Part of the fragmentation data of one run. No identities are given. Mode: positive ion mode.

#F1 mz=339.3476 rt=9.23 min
strong (>30%): 83.0839 84.0796 93.0663 95.0821 97.0906 100.0741 111.0812 111.0930 111.1160 112.0889 128.1084 135.1157 191.1704 223.2394 226.2541 228.8992 232.1455 295.1939 303.3132 337.1573 339.3513

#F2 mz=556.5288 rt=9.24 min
strong (>30%): 81.0320 89.0615 90.0632 120.0783 124.0867 125.0877 135.1031 168.0769 199.9132 203.1279 203.1834 270.2785 276.9795 280.2961 281.2838 282.3007 283.2903 298.2978 299.3076 348.2772 353.0529 359.3595 371.2270 372.3534 373.1108 431.3436 433.4193 470.5435 506.4872 538.5246 539.5084 553.3562 554.4162 554.4617
medium (5-30%): 537.4008 537.4996

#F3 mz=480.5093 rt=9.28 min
strong (>30%): 98.9828 480.5142
medium (5-30%): 87.0440 127.1432 134.0176 160.0216 167.0649 186.0890 188.0832 192.0484 206.1034 217.1720 233.2281 244.9648 256.2578 267.1801 282.2666 285.0720 311.1144 313.0699 351.2062 435.0266 435.3598 436.3611 438.9619 452.9608 477.2704 478.3029 478.4412 478.5392
weak (<5%): 283.1732 389.1630

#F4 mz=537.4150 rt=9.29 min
strong (>30%): 87.0419 282.2773
medium (5-30%): 89.0545 99.1143 115.0782 147.0543 166.9238 185.1118 187.1173 198.9113 245.1450 253.2511 255.2510 256.2629 264.2743 266.9970 281.2912 283.2806 284.2992 291.2256 292.2733 298.2283 299.2516 300.0603 300.3120 301.0598 331.0720 357.0677 381.1909 475.2947 491.2796 497.2788 516.4654 517.4796 535.3089 537.4081

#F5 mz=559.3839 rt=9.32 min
strong (>30%): 559.3823
medium (5-30%): 83.0847 87.0421 117.0905 124.0870 126.0908 131.0848 139.0746 171.1280 177.1166 219.2072 227.9245 254.2725 270.2700 279.1726 282.2837 284.2957 311.2292 321.2206 331.2552 335.2971 443.2711 495.3694 498.6924 515.3129 520.5000 521.5038 538.4671 538.5285 540.5599 541.5490 556.0594 556.5323 557.3687 557.4313 557.4688

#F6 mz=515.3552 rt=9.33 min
strong (>30%): 515.3523
medium (5-30%): 98.9824 149.1324 176.9532 223.0695 252.2670 266.2751 266.9959 267.1681 377.3566 435.3607 494.5034 512.5063 513.3350 513.4717
weak (<5%): 81.0675 173.1149 255.2084 299.0619 339.1695 429.2987

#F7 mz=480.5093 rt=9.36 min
strong (>30%): 98.9828 480.5165
medium (5-30%): 87.0424 89.0596 109.0960 117.0898 124.9380 193.1956 222.1250 239.1523 253.0412 254.2742 256.2663 265.0773 268.1787 270.0569 309.1104 335.3471 350.2789 359.2244 361.2016 406.2649 421.2535 435.4965 436.0824 442.9760 465.3413 477.4133 478.2787 478.4018 478.4312

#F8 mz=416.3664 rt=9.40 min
strong (>30%): 151.0740 416.3623
medium (5-30%): 135.0762 139.1156 143.0837 150.0664 152.0794 164.0758 177.0950 191.1043 204.1474 205.1193 247.8869 369.2290 414.3753
weak (<5%): 145.0988 149.1311 161.0569 163.1087 192.1100 193.0923 218.1050 259.2122 275.1987 373.3440 400.3343 414.0277

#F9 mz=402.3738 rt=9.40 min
strong (>30%): 402.3778
medium (5-30%): 121.1041 125.1212 135.1205 201.1638 203.1758 208.1657 229.1843 243.2028 257.2207 272.1257 324.2102 384.3532 400.2331 400.2813 400.3279

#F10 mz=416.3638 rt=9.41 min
strong (>30%): 151.0742 416.3654
medium (5-30%): 123.0782 150.0673 152.0792 177.0888 191.1052
weak (<5%): 84.0468 85.0632 119.0795 122.0722 124.0881 133.1007 135.0801 147.1261 149.0923 150.8484 153.0808 161.0999 163.0725 163.1429 164.0805 165.0889 175.1351 184.1328 192.1095 205.1194 221.1847 230.1682 275.1924 299.1574 313.2142 331.2665 371.3728 400.1835 413.8304

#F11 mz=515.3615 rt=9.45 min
strong (>30%): 84.0405 98.9834 494.4967 512.5049 513.3817
medium (5-30%): 100.9873 166.0908 186.1065 216.0887 229.1470 257.2661 267.1729 270.2696 271.2810 284.2612 342.2028 345.1183 423.1723 447.4627 454.3445 458.3233 469.3148 471.3436 495.4946 497.5026

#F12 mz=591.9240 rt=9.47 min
strong (>30%): 227.2000 309.3278 310.3135 311.2974 588.4191 588.5401 589.3926 591.9315
medium (5-30%): 81.0305 83.0415 103.0725 131.1046 133.0908 174.1477 177.1107 186.1243 251.1839 283.2740 291.2254 307.7959 309.2853 310.1955 327.3353 328.3414 352.2568 366.2717 373.2666 416.3357 503.3342 548.2925 576.5796 589.7242 589.8760

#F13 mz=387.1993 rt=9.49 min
strong (>30%): 387.1969
medium (5-30%): 81.0693 135.0831 171.1372 243.0682 253.1908 341.1890 385.2623
weak (<5%): 168.0724 340.3634 355.2334 385.3154

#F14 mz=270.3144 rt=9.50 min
strong (>30%): 270.3112
medium (5-30%): 83.0834 89.9518 148.1060 155.0610 225.8911 268.2635

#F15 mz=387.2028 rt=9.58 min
strong (>30%): 341.1961 387.2014
medium (5-30%): 105.0728 297.0848 304.2954 329.2648 339.3469 342.1930 342.3152 344.8774 371.2126 385.2685 385.3148
weak (<5%): 342.7431

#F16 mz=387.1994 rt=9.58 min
strong (>30%): 387.1971
medium (5-30%): 109.0623 189.1638 226.0981 245.2284 283.1494 338.3398 341.1927 342.2005 359.9206 363.1659 369.0198 369.3484 385.1704 385.2542 385.2853 385.3362
weak (<5%): 371.2282

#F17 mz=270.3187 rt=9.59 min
strong (>30%): 270.3169
medium (5-30%): 135.0270 147.9893 227.1397 227.2510

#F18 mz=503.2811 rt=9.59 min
strong (>30%): 503.2821
medium (5-30%): 121.0986 245.1374 310.2332 312.1864 399.2185 445.3071 457.2787 459.2579 501.3278
weak (<5%): 227.0899 331.0960 333.2059 353.2417 403.2673 413.2685 427.2322 429.2785 431.1870 457.4259 460.1643

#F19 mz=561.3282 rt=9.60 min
strong (>30%): 559.3819 561.3251
medium (5-30%): 125.0928 282.2815 310.3098 419.3193 457.2932 558.8162 559.2578 559.5145
weak (<5%): 87.0417 97.0610 124.0862 125.8454 126.0836 195.0638 265.2698 274.2779 279.2343 281.2883 308.2516 309.1922 309.3275 426.2846 443.2643 462.9908 465.2603 498.2692 515.3329 518.2853 541.3950 544.5068 545.3802 545.4967 546.3063 559.4694

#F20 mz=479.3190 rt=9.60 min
strong (>30%): 98.9837 267.1722
medium (5-30%): 139.1149 148.0400 174.1027 228.2317 413.9070 416.2542 435.3596 459.2865 476.3499 477.2261 477.2731 477.3980
weak (<5%): 116.9947 124.9389 436.3629 476.4071

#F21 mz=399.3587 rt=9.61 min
strong (>30%): 399.3636
medium (5-30%): 95.0836 97.0645 159.1130 209.1367 213.1644 219.1365 237.2832 261.1135 287.2610 295.1812 324.6751 352.8866 353.2407 355.2014 397.2635 397.3049 397.4715
weak (<5%): 109.0637

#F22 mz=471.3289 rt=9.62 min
strong (>30%): 471.3298
medium (5-30%): 101.0187 177.1221 194.1541 283.2414 312.2934 429.2782 435.3759 453.7957 469.2622 469.3203
weak (<5%): 299.1157 396.2584 468.5364 469.4521

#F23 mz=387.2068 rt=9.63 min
strong (>30%): 341.1924 385.2609
medium (5-30%): 163.1444 211.0067 217.1387 243.1293 261.1010 263.2313 321.2395 323.1837 385.3175 385.4191

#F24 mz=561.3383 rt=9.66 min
strong (>30%): 282.2801 559.3840
medium (5-30%): 95.0862 117.0908 124.0831 191.1593 219.1514 237.0670 252.1120 264.2624 281.2913 299.2956 310.3169 315.1304 323.1783 331.8489 412.2864 458.2805 515.3179 515.3602 516.3027 544.4882 558.3752 559.0698 559.3074 559.5193
weak (<5%): 175.1476 309.3097 349.8022

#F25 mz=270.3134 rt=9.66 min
strong (>30%): 85.1026 226.2395

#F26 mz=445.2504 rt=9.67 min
strong (>30%): 399.2361 443.2955 443.3337
medium (5-30%): 177.0878 277.0704 289.2826 341.1796 341.2223 400.2366 428.3582 441.3374

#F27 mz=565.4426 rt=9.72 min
strong (>30%): 565.4425
medium (5-30%): 310.3149 562.3259 563.3232 563.3678
weak (<5%): 86.0976 99.0786 101.0991 136.1187 161.0763 181.1916 194.1485 195.1267 213.1757 227.1970 251.2396 282.2765 283.2850 297.1571 298.9567 299.3043 308.7380 318.3934 326.2430 326.2678 327.3402 341.1594 416.2270 419.2293 437.2512 475.4464 491.2932 533.3292 546.5158 562.3488 562.4175

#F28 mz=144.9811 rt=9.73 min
strong (>30%): 121.9645
medium (5-30%): 131.9613

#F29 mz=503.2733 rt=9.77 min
strong (>30%): 503.2803
medium (5-30%): 117.0678 170.1004 244.8370 480.4911 500.3597 501.2903 501.3589
weak (<5%): 311.2656 342.1999 355.1209 355.2461 384.0845 411.2626 457.2715 474.4836 501.2368 501.6662

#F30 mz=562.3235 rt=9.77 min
strong (>30%): 559.3820 562.3275
medium (5-30%): 87.0436 117.0935 204.1334 210.1136 252.1652 282.2807 283.2804 299.3004 310.3116 457.2191 515.3118 531.2996 559.4603 559.5151 560.3840
weak (<5%): 112.0370 171.1382 185.1824 226.1146 261.1718 301.2194 311.3058 397.3452 560.5141

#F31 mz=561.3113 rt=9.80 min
strong (>30%): 559.3830
medium (5-30%): 87.0449 119.0838 175.1361 241.0114 241.1033 282.2799 309.3188 310.3132 369.2188 401.2175 457.2806 515.3267 516.3276 520.3799 529.3876 548.3232 558.5814 558.6805 559.5118
weak (<5%): 311.2913 313.1944 556.8563

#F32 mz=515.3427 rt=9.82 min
strong (>30%): 81.0587 89.0551 98.9828 135.1107 237.1548 256.2580 267.1590 268.9742 277.1749 279.2168 280.2617 406.3709 457.3268 467.9012 500.4306 513.3450

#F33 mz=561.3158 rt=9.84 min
strong (>30%): 559.3804
medium (5-30%): 109.1064 149.0926 282.2860 294.2744 310.3099 427.2643 436.3989 515.3162 516.3258 559.3134 559.4605 559.5135
weak (<5%): 98.9834 111.1141 157.1188 161.1282 163.1527 184.0700 207.1778 228.1823 267.1036 267.1702 281.2433 309.2775 443.2646 486.7043 499.4495 545.4155

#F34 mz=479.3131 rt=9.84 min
strong (>30%): 98.9818 435.3600
medium (5-30%): 89.0590 112.0109 116.9951 124.9346 133.0892 137.0068 249.1225 267.1524 283.2609 311.1165 312.1392 325.2461 369.8062 392.1271 434.3794 437.3651 465.3341

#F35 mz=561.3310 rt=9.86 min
strong (>30%): 559.3862 561.3250
medium (5-30%): 124.0865 125.1011 140.0409 150.0720 184.0555 202.0546 265.0584 265.1750 279.2345 282.2773 310.3055 383.2427 457.2975 465.1975 505.2673 512.5131 515.3217 558.5549 559.5320
weak (<5%): 113.0536 125.0886 151.1105 167.1006 226.1148 264.2639 280.2302 294.2825 313.2177 325.2655 337.0282 362.1498 372.3121 538.3477 559.1847

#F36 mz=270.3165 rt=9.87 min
strong (>30%): 270.3175
medium (5-30%): 95.0494 183.0742 210.2173 268.2621

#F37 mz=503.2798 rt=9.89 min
strong (>30%): 183.0633 294.9026 364.8995 457.2764 472.5089 501.3578
medium (5-30%): 233.1759 289.2527 322.2766 335.1809 413.2729 437.1931 500.4384 500.4921 501.2467 501.2953

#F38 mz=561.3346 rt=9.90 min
strong (>30%): 559.3834
medium (5-30%): 143.0833 168.0741 221.1106 224.1713 264.2653 282.2740 310.3061 457.2778 515.3299 522.5546 522.5737 546.4904 546.5371 558.4614 559.5189
weak (<5%): 283.2809 326.7180 327.1656 394.9916 469.3170 516.3073 558.9913

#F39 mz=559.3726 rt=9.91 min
strong (>30%): 559.3781
medium (5-30%): 87.0438 124.0843 203.1862 282.2852 389.0701 494.9699 515.3190 516.3234 556.3677 556.4484 557.2460 557.3676 557.5270
weak (<5%): 213.1125 290.8282 470.2879 525.3610 557.3127 557.4312

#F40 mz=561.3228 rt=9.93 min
strong (>30%): 559.3775 561.3248
medium (5-30%): 282.2797 310.3076 457.2800 546.5236 559.5012
weak (<5%): 124.0854 141.0673 151.1520 198.2171 203.0306 252.2738 264.2629 264.2956 295.2961 359.2033 411.2734 415.2265 458.2669 469.3194 471.2896 479.0113 481.3332 515.3218 519.2777 519.3486 555.6583 558.3864 558.4265 559.5557

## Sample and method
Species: Homo sapiens
MS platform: maXis impact HD
Study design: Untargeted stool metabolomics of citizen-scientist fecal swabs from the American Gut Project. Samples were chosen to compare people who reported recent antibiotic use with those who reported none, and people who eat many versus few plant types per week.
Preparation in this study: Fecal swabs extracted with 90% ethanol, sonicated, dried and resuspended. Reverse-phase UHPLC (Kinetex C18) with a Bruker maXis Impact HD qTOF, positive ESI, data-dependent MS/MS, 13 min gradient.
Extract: 90% ethanol-water
Method: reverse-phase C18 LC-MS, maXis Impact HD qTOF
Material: stool (fecal swab)
Data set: American Gut Phase 1 - Metabolomics
Keywords: human, stool, fecal, metabolome
